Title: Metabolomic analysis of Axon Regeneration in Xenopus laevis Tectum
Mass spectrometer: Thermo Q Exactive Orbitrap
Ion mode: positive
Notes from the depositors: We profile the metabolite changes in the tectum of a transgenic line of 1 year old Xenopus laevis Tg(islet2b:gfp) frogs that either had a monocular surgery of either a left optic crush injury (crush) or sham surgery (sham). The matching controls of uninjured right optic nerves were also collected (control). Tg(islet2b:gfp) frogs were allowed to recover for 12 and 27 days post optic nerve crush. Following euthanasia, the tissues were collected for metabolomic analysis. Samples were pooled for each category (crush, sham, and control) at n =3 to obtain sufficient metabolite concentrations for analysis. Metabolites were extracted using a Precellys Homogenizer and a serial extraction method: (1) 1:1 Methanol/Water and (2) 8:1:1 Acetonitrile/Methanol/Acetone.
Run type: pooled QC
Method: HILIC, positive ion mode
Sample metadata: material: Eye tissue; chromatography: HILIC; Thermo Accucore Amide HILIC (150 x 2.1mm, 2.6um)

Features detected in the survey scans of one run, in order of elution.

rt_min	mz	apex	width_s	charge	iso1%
0.97	221.073	2.5e4	23	-	-
0.97	699.405	2.5e4	6	-	-
0.97	505.311	2.5e4	6	-	-
0.97	415.209	2.5e4	6	-	-
0.97	245.110	2.4e4	13	-	-
0.97	431.275	2.4e4	18	-	-
0.98	88.112	3.7e5	4	-	-
0.98	87.100	1.1e5	7	-	-
0.98	95.061	1.0e5	5	-	-
0.98	106.046	5.5e4	8	-	-
0.98	479.357	5.4e4	13	1	30
0.98	103.095	5.0e4	4	-	-
0.98	547.358	4.2e4	7	1	36
0.98	489.317	2.7e4	6	-	-
0.98	461.346	2.5e4	9	-	-
0.98	663.462	2.4e4	26	-	-
1.00	516.293	2.8e4	9	-	-
1.05	577.390	2.7e4	24	-	-
1.09	430.242	1.7e5	20	1	26
1.09	503.353	8.7e4	25	-	-
1.09	483.163	7.3e4	11	1	28
1.09	489.338	5.8e4	26	1	24
1.09	547.379	5.6e4	25	-	-
1.09	561.395	5.5e4	26	1	30
1.09	498.398	5.4e4	39	-	-
1.09	556.440	5.1e4	26	-	-
1.09	512.414	5.0e4	31	-	-
1.09	533.364	4.7e4	24	1	36
1.09	619.437	4.6e4	24	-	-
1.09	484.382	4.1e4	25	-	-
1.09	605.421	4.1e4	24	1	25
1.09	327.072	3.8e4	17	-	-
1.09	591.405	3.6e4	23	-	-
1.09	658.507	2.9e4	38	-	-
1.09	572.435	2.8e4	24	-	-
1.09	644.492	2.7e4	38	-	-
1.09	342.100	2.7e4	14	-	-
1.09	867.522	2.6e4	25	-	-
1.09	649.447	2.5e4	19	-	-
1.09	635.431	2.5e4	24	-	-
1.11	87.100	2.4e5	4	-	-
1.11	95.060	1.9e5	4	-	-
1.11	81.045	1.1e5	4	-	-
1.11	123.079	1.1e5	4	-	-
1.11	107.967	9.1e4	4	-	-
1.11	181.062	7.3e4	11	-	-
1.11	526.429	7.0e4	28	1	29
1.11	597.337	6.6e4	4	1	35
1.11	101.107	6.2e4	5	-	-
1.11	284.338	6.1e4	15	-	-
1.11	570.455	5.6e4	29	1	33
1.11	641.363	5.6e4	4	-	-
1.11	104.992	5.1e4	5	-	-
1.11	587.272	5.0e4	4	-	-
1.11	438.377	4.9e4	12	1	22
1.11	454.372	4.2e4	25	1	27
1.11	685.389	4.2e4	4	-	-
1.11	675.324	4.2e4	4	-	-
1.11	600.466	3.7e4	45	-	-
1.11	528.408	3.6e4	26	-	-
1.11	586.450	3.5e4	39	-	-
1.11	519.327	3.0e4	11	-	-
1.11	611.353	3.0e4	14	-	-
1.11	460.331	2.9e4	24	-	-
1.11	655.379	2.8e4	14	-	-
1.11	396.330	2.6e4	41	-	-
1.11	683.431	2.5e4	34	-	-
1.11	567.327	2.5e4	17	-	-
1.11	630.476	2.4e4	22	-	-
1.12	179.063	7.8e4	15	-	-
1.12	134.079	5.4e4	13	-	-
1.12	204.058	3.8e4	11	-	-
1.12	440.356	3.3e4	30	-	-
1.19	83.061	3.8e5	6	-	-
1.19	95.061	2.0e5	6	-	-
1.19	282.314	1.8e5	6	-	-
1.19	79.990	1.5e5	8	-	-
1.19	342.335	1.2e5	6	-	-
1.19	553.311	5.3e4	15	-	-
1.19	631.298	3.9e4	12	1	46
1.19	340.320	3.2e4	12	-	-
1.19	368.351	2.6e4	6	-	-
1.21	144.982	2.0e5	6	-	-
1.21	107.967	1.0e5	10	-	-
1.21	90.977	1.0e5	11	-	-
1.21	301.074	7.9e4	10	-	-
1.21	220.079	5.6e4	14	-	-
1.21	509.285	3.7e4	6	-	-
1.21	410.346	3.7e4	20	-	-
1.21	123.940	3.1e4	6	-	-
1.21	231.126	2.8e4	11	-	-
1.23	220.089	9.9e4	11	-	-
1.23	482.403	5.7e4	32	-	-
1.23	614.481	4.9e4	39	-	-
1.23	542.424	4.6e4	38	-	-
1.23	182.054	4.2e4	15	-	-
1.23	319.171	3.0e4	22	-	-
1.23	213.138	2.7e4	18	-	-
1.25	94.065	2.4e4	10	-	-
1.26	101.107	4.0e4	17	-	-
1.27	669.416	4.1e4	45	-	-
1.28	104.109	4.5e4	14	-	-
1.28	407.187	2.5e4	24	-	-
1.30	123.055	2.4e5	4	-	-
1.42	321.130	2.3e5	13	-	-
1.42	277.104	1.9e5	9	1	10
1.49	440.408	1.2e5	27	-	-
1.49	468.439	5.7e4	27	1	32
1.49	468.388	4.4e4	39	-	-
1.49	424.361	3.5e4	13	-	-
1.49	461.270	3.4e4	19	-	-
1.49	380.335	3.0e4	35	-	-
1.49	477.229	2.4e4	29	-	-
1.49	472.273	2.4e4	29	-	-
1.51	146.117	2.8e5	8	-	-
1.51	389.256	2.2e5	31	1	10
1.51	521.255	3.5e4	33	-	-
1.51	342.100	3.1e4	11	-	-
1.51	635.453	2.6e4	14	-	-
1.54	79.990	3.4e5	6	-	-
1.54	416.284	8.4e4	16	-	-
1.54	87.100	8.4e4	4	-	-
1.54	106.046	6.7e4	6	-	-
1.62	133.075	4.0e5	4	-	-
1.62	365.155	2.6e5	5	1	14
1.62	118.122	2.5e5	4	-	-
1.62	95.060	2.5e5	4	-	-
1.62	87.100	2.3e5	4	-	-
1.62	282.314	2.1e5	5	-	-
1.62	123.079	1.9e5	4	-	-
1.62	127.123	1.7e5	5	-	-
1.62	342.335	1.4e5	5	1	22
1.62	90.977	1.4e5	5	-	-
1.62	203.174	1.3e5	4	-	-
1.62	153.138	1.3e5	4	-	-
1.62	116.107	1.2e5	5	-	-
1.62	132.101	1.2e5	5	-	-
1.62	107.967	9.7e4	7	-	-
1.62	97.076	9.0e4	4	-	-
1.62	284.321	6.9e4	4	-	-
1.62	101.107	6.2e4	7	-	-
1.62	553.311	4.1e4	5	-	-
1.62	160.132	3.4e4	5	-	-
1.64	118.086	2.6e5	5	-	-
1.64	321.129	2.2e5	5	-	-
1.64	144.981	1.9e5	5	-	-
1.64	277.103	1.8e5	5	-	-
1.64	155.144	1.1e5	6	-	-
1.64	301.074	9.1e4	6	-	-
1.64	119.118	7.1e4	6	-	-
1.64	140.068	6.1e4	4	-	-
1.64	218.107	5.5e4	5	-	-
1.64	454.211	4.8e4	5	-	-
1.64	137.045	2.4e4	24	-	-
1.66	565.281	3.6e4	20	-	-
1.74	560.325	6.0e4	18	1	34
1.74	416.226	5.0e4	15	1	26
1.74	516.300	4.2e4	24	-	-
1.75	481.260	3.8e5	27	1	28
1.75	433.282	2.1e5	28	-	-
1.75	460.309	4.7e4	14	-	-
1.75	699.424	4.0e4	19	-	-
1.75	385.253	2.6e4	5	-	-
1.77	95.060	2.8e5	4	-	-
1.80	263.088	4.0e5	10	1	15
1.80	282.314	3.9e5	9	1	20
1.80	168.157	3.5e5	6	-	-
1.80	365.155	3.4e5	10	1	14
1.80	409.181	3.1e5	7	1	16
1.80	342.335	2.7e5	9	1	24
1.80	453.207	2.7e5	10	-	-
1.80	321.129	2.7e5	6	1	17
1.80	153.138	2.7e5	6	-	-
1.80	353.144	2.7e5	14	-	-
1.80	141.138	2.5e5	6	-	-
1.80	228.268	2.5e5	6	1	13
1.80	144.981	2.4e5	6	-	-
1.80	497.233	2.3e5	12	1	24
1.80	132.101	2.2e5	6	-	-
1.80	203.174	2.2e5	6	-	-
1.80	541.259	2.1e5	10	1	18
1.80	277.103	2.0e5	6	-	-
1.80	116.107	1.9e5	9	-	-
1.80	576.408	1.9e5	19	-	-
1.80	277.113	1.5e5	9	1	17
1.80	318.278	1.4e5	10	1	18
1.80	155.144	1.4e5	9	-	-
1.80	148.993	1.2e5	6	-	-
1.80	242.283	1.1e5	11	-	-
1.80	146.980	1.1e5	8	-	-
1.80	283.174	1.0e5	6	-	-
1.80	270.278	1.0e5	7	-	-
1.80	121.974	1.0e5	6	-	-
1.80	296.293	9.4e4	6	-	-
1.80	374.340	9.1e4	6	-	-
1.80	126.127	8.9e4	6	-	-
1.80	129.138	8.4e4	9	-	-
1.80	91.054	8.2e4	6	-	-
1.80	597.337	8.1e4	10	1	36
1.80	160.132	7.8e4	8	-	-
